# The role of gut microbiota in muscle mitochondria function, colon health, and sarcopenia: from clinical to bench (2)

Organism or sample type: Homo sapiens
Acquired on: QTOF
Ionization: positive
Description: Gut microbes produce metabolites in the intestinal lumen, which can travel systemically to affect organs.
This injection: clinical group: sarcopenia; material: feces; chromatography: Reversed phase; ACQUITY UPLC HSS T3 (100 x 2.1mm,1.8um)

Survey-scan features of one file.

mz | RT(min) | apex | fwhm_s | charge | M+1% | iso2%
151.043 | 1.21 | 6.6e2 | 2 | - | - | -
198.075 | 1.21 | 5.8e2 | 7 | - | - | -
324.096 | 1.21 | 4.7e2 | 6 | - | - | -
226.152 | 1.21 | 3.7e2 | 2 | - | - | -
228.160 | 1.21 | 3.0e2 | 2 | - | - | -
183.112 | 1.21 | 2.9e2 | 4 | - | - | -
261.180 | 1.22 | 1.6e3 | 4 | - | - | -
292.101 | 1.22 | 1.0e3 | 4 | - | - | -
151.123 | 1.22 | 4.2e2 | 6 | - | - | -
198.159 | 1.22 | 3.0e2 | 4 | - | - | -
128.070 | 1.23 | 7.4e2 | 10 | - | - | -
202.032 | 1.23 | 5.5e2 | 4 | - | - | -
256.123 | 1.23 | 2.8e2 | 3 | - | - | -
342.155 | 1.24 | 6.9e2 | 38 | - | - | -
308.123 | 1.24 | 5.3e2 | 7 | - | - | -
283.057 | 1.24 | 4.4e2 | 2 | - | - | -
213.086 | 1.24 | 3.8e2 | 7 | - | - | -
166.135 | 1.24 | 3.7e2 | 19 | - | - | -
186.115 | 1.24 | 3.5e2 | 2 | - | - | -
157.133 | 1.24 | 3.5e2 | 7 | - | - | -
209.128 | 1.25 | 1.1e3 | 6 | - | - | -
235.991 | 1.25 | 1.0e3 | 4 | - | - | -
156.980 | 1.25 | 9.6e2 | 5 | - | - | -
133.032 | 1.25 | 9.6e2 | 5 | - | - | -
202.143 | 1.25 | 6.8e2 | 5 | - | - | -
163.123 | 1.25 | 6.0e2 | 7 | - | - | -
221.027 | 1.25 | 5.2e2 | 4 | - | - | -
139.050 | 1.25 | 4.5e2 | 10 | - | - | -
254.139 | 1.25 | 4.4e2 | 5 | - | - | -
113.994 | 1.25 | 4.4e2 | 3 | - | - | -
186.054 | 1.25 | 4.0e2 | 3 | - | - | -
219.049 | 1.25 | 3.9e2 | 3 | - | - | -
246.145 | 1.25 | 3.5e2 | 6 | - | - | -
251.139 | 1.25 | 3.4e2 | 3 | - | - | -
167.023 | 1.25 | 3.2e2 | 2 | - | - | -
346.197 | 1.25 | 1.0e3 | 3 | - | - | -
190.144 | 1.25 | 8.4e2 | 4 | - | - | -
194.118 | 1.25 | 8.3e2 | 5 | - | - | -
170.097 | 1.25 | 5.3e2 | 4 | - | - | -
223.109 | 1.25 | 5.1e2 | 6 | - | - | -
241.086 | 1.25 | 4.7e2 | 6 | - | - | -
279.033 | 1.25 | 4.5e2 | 2 | - | - | -
139.086 | 1.25 | 4.2e2 | 6 | - | - | -
331.233 | 1.25 | 4.1e2 | 11 | - | - | -
172.134 | 1.26 | 1.3e3 | 5 | - | - | -
151.087 | 1.26 | 1.0e3 | 3 | - | - | -
102.092 | 1.26 | 6.8e2 | 6 | - | - | -
154.074 | 1.26 | 6.2e2 | 3 | - | - | -
168.090 | 1.26 | 5.7e2 | 4 | - | - | -
318.165 | 1.26 | 5.0e2 | 5 | - | - | -
242.112 | 1.26 | 4.8e2 | 5 | - | - | -
303.165 | 1.26 | 4.2e2 | 3 | - | - | -
164.056 | 1.26 | 3.3e2 | 2 | - | - | -
152.071 | 1.27 | 8.7e2 | 3 | - | - | -
382.149 | 1.27 | 6.7e2 | 3 | - | - | -
140.071 | 1.27 | 6.0e2 | 9 | - | - | -
241.120 | 1.27 | 5.4e2 | 11 | - | - | -
197.097 | 1.27 | 5.3e2 | 3 | - | - | -
245.151 | 1.27 | 4.9e2 | 3 | - | - | -
332.180 | 1.27 | 4.8e2 | 6 | - | - | -
333.156 | 1.27 | 4.3e2 | 4 | - | - | -
334.162 | 1.27 | 4.2e2 | 2 | - | - | -
156.066 | 1.27 | 3.3e2 | 4 | - | - | -
193.097 | 1.27 | 3.2e2 | 4 | - | - | -
96.044 | 1.27 | 3.0e2 | 5 | - | - | -
184.108 | 1.28 | 2.0e3 | 6 | - | - | -
270.135 | 1.28 | 7.5e2 | 4 | - | - | -
226.108 | 1.28 | 6.7e2 | 6 | - | - | -
295.164 | 1.28 | 6.7e2 | 4 | - | - | -
251.074 | 1.28 | 5.6e2 | 2 | - | - | -
295.137 | 1.28 | 5.6e2 | 6 | - | - | -
249.123 | 1.28 | 5.4e2 | 4 | - | - | -
87.044 | 1.28 | 4.7e2 | 20 | - | - | -
51.477 | 1.28 | 4.0e2 | 4 | - | - | -
154.122 | 1.28 | 3.6e2 | 2 | - | - | -
257.977 | 1.28 | 3.4e2 | 7 | - | - | -
375.215 | 1.28 | 3.4e2 | 3 | - | - | -
185.997 | 1.29 | 1.5e3 | 3 | - | - | -
173.078 | 1.29 | 1.1e3 | 4 | - | - | -
291.070 | 1.29 | 1.0e3 | 3 | - | - | -
307.044 | 1.29 | 7.4e2 | 4 | - | - | -
269.087 | 1.29 | 6.3e2 | 3 | - | - | -
192.018 | 1.29 | 6.1e2 | 2 | - | - | -
204.008 | 1.29 | 5.4e2 | 4 | - | - | -
56.966 | 1.29 | 4.5e2 | 10 | - | - | -
269.114 | 1.29 | 4.5e2 | 6 | - | - | -
73.066 | 1.29 | 3.8e2 | 2 | - | - | -
288.152 | 1.29 | 3.3e2 | 5 | - | - | -
283.129 | 1.29 | 3.1e2 | 11 | - | - | -
335.131 | 1.30 | 1.3e3 | 6 | - | - | -
255.170 | 1.30 | 8.9e2 | 4 | - | - | -
267.057 | 1.30 | 7.1e2 | 3 | - | - | -
225.086 | 1.30 | 6.7e2 | 6 | - | - | -
138.054 | 1.30 | 5.6e2 | 7 | - | - | -
302.207 | 1.30 | 5.4e2 | 4 | - | - | -
178.986 | 1.30 | 4.7e2 | 24 | - | - | -
113.034 | 1.30 | 4.5e2 | 3 | - | - | -
256.166 | 1.30 | 3.7e2 | 7 | - | - | -
85.029 | 1.30 | 3.6e2 | 4 | - | - | -
333.175 | 1.30 | 2.9e2 | 4 | - | - | -
231.083 | 1.30 | 1.2e3 | 10 | - | - | -
389.201 | 1.30 | 5.6e2 | 13 | - | - | -
176.128 | 1.30 | 4.1e2 | 3 | - | - | -
259.128 | 1.30 | 3.9e2 | 10 | - | - | -
147.047 | 1.30 | 2.9e2 | 3 | - | - | -
151.061 | 1.31 | 1.2e3 | 3 | - | - | -
241.155 | 1.31 | 1.0e3 | 4 | - | - | -
74.061 | 1.31 | 6.4e2 | 4 | - | - | -
427.157 | 1.31 | 5.7e2 | 8 | - | - | -
254.160 | 1.31 | 4.2e2 | 4 | - | - | -
98.962 | 1.31 | 4.1e2 | 12 | - | - | -
324.145 | 1.31 | 3.7e2 | 10 | - | - | -
215.102 | 1.31 | 2.5e2 | 2 | - | - | -
156.113 | 1.32 | 1.2e3 | 5 | - | - | -
284.098 | 1.32 | 1.0e3 | 4 | - | - | -
267.134 | 1.32 | 1.0e3 | 9 | - | - | -
285.107 | 1.32 | 7.8e2 | 6 | - | - | -
322.136 | 1.32 | 4.7e2 | 11 | - | - | -
125.071 | 1.32 | 4.4e2 | 10 | - | - | -
257.150 | 1.32 | 4.1e2 | 16 | - | - | -
138.092 | 1.32 | 3.9e2 | 2 | - | - | -
212.092 | 1.33 | 1.0e3 | 7 | - | - | -
223.116 | 1.33 | 9.4e2 | 5 | - | - | -
239.103 | 1.33 | 5.0e2 | 10 | - | - | -
261.074 | 1.33 | 4.4e2 | 3 | - | - | -
194.081 | 1.33 | 4.4e2 | 4 | - | - | -
189.124 | 1.33 | 4.1e2 | 7 | - | - | -
144.065 | 1.33 | 3.4e2 | 6 | - | - | -
316.085 | 1.34 | 1.6e3 | 4 | 1 | 19 | -
198.087 | 1.34 | 5.0e2 | 7 | - | - | -
214.118 | 1.34 | 2.7e2 | 4 | - | - | -
210.112 | 1.35 | 1.1e3 | 5 | - | - | -
260.113 | 1.35 | 5.2e2 | 4 | - | - | -
167.081 | 1.35 | 4.3e2 | 5 | - | - | -
158.937 | 1.35 | 3.5e2 | 8 | - | - | -
209.027 | 1.35 | 3.3e2 | 2 | - | - | -
273.145 | 1.35 | 3.2e2 | 4 | - | - | -
261.093 | 1.35 | 2.5e2 | 4 | - | - | -
160.097 | 1.35 | 1.5e3 | 4 | - | - | -
201.196 | 1.35 | 6.3e2 | 6 | - | - | -
296.161 | 1.35 | 3.7e2 | 3 | - | - | -
181.133 | 1.35 | 3.6e2 | 11 | - | - | -
157.097 | 1.35 | 2.8e2 | 3 | - | - | -
230.102 | 1.36 | 1.6e3 | 5 | - | - | -
142.087 | 1.36 | 4.8e2 | 2 | - | - | -
115.953 | 1.36 | 3.0e2 | 9 | - | - | -
221.128 | 1.37 | 6.5e2 | 8 | - | - | -
227.149 | 1.37 | 6.4e2 | 4 | - | - | -
98.060 | 1.37 | 5.9e2 | 8 | - | - | -
234.098 | 1.37 | 4.0e2 | 4 | - | - | -
70.943 | 1.37 | 3.0e2 | 3 | - | - | -
331.949 | 1.37 | 2.5e2 | 3 | - | - | -
140.071 | 1.37 | 2.3e2 | 3 | - | - | -
300.155 | 1.38 | 8.8e2 | 12 | - | - | -
187.155 | 1.38 | 7.4e2 | 4 | - | - | -
252.084 | 1.38 | 5.6e2 | 5 | - | - | -
261.180 | 1.38 | 4.7e2 | 4 | - | - | -
154.122 | 1.38 | 4.4e2 | 3 | - | - | -
91.015 | 1.38 | 4.2e2 | 85 | - | - | -
272.123 | 1.39 | 6.3e2 | 5 | - | - | -
145.134 | 1.39 | 3.5e2 | 9 | - | - | -
289.103 | 1.39 | 3.5e2 | 6 | - | - | -
258.992 | 1.39 | 3.3e2 | 8 | - | - | -
171.982 | 1.39 | 2.9e2 | 5 | - | - | -
157.133 | 1.39 | 2.6e2 | 2 | - | - | -
126.066 | 1.40 | 1.1e3 | 5 | - | - | -
240.125 | 1.40 | 6.4e2 | 7 | - | - | -
111.044 | 1.40 | 3.3e2 | 7 | - | - | -
200.091 | 1.40 | 4.1e2 | 3 | - | - | -
168.064 | 1.40 | 3.2e2 | 3 | - | - | -
150.055 | 1.41 | 5.8e2 | 9 | - | - | -
251.101 | 1.41 | 5.0e2 | 6 | - | - | -
123.055 | 1.41 | 5.0e2 | 4 | - | - | -
369.212 | 1.41 | 2.8e2 | 3 | - | - | -
210.076 | 1.42 | 1.2e3 | 5 | - | - | -
267.098 | 1.42 | 9.9e2 | 6 | - | - | -
258.144 | 1.42 | 7.7e2 | 11 | - | - | -
127.050 | 1.42 | 5.9e2 | 4 | - | - | -
330.165 | 1.42 | 3.4e2 | 6 | - | - | -
166.097 | 1.42 | 2.6e2 | 2 | - | - | -
86.061 | 1.43 | 1.3e3 | 6 | - | - | -
375.212 | 1.43 | 4.9e2 | 8 | - | - | -
222.098 | 1.43 | 4.8e2 | 6 | - | - | -
114.092 | 1.43 | 4.0e2 | 8 | - | - | -
190.143 | 1.43 | 3.7e2 | 3 | - | - | -
144.065 | 1.43 | 3.0e2 | 6 | - | - | -
275.075 | 1.44 | 1.1e3 | 4 | - | - | -
153.065 | 1.44 | 8.0e2 | 9 | - | - | -
204.159 | 1.44 | 4.7e2 | 6 | - | - | -
159.030 | 1.44 | 3.7e2 | 11 | - | - | -
158.082 | 1.45 | 1.3e3 | 18 | - | - | -
160.108 | 1.45 | 7.4e2 | 4 | - | - | -
291.049 | 1.45 | 7.2e2 | 5 | - | - | -
159.077 | 1.45 | 4.0e2 | 7 | - | - | -
204.087 | 1.45 | 3.7e2 | 6 | - | - | -
226.069 | 1.45 | 3.7e2 | 7 | - | - | -
143.118 | 1.45 | 1.8e3 | 5 | - | - | -
241.094 | 1.45 | 1.1e3 | 5 | - | - | -
125.107 | 1.46 | 6.7e2 | 4 | - | - | -
127.956 | 1.46 | 3.5e2 | 10 | - | - | -
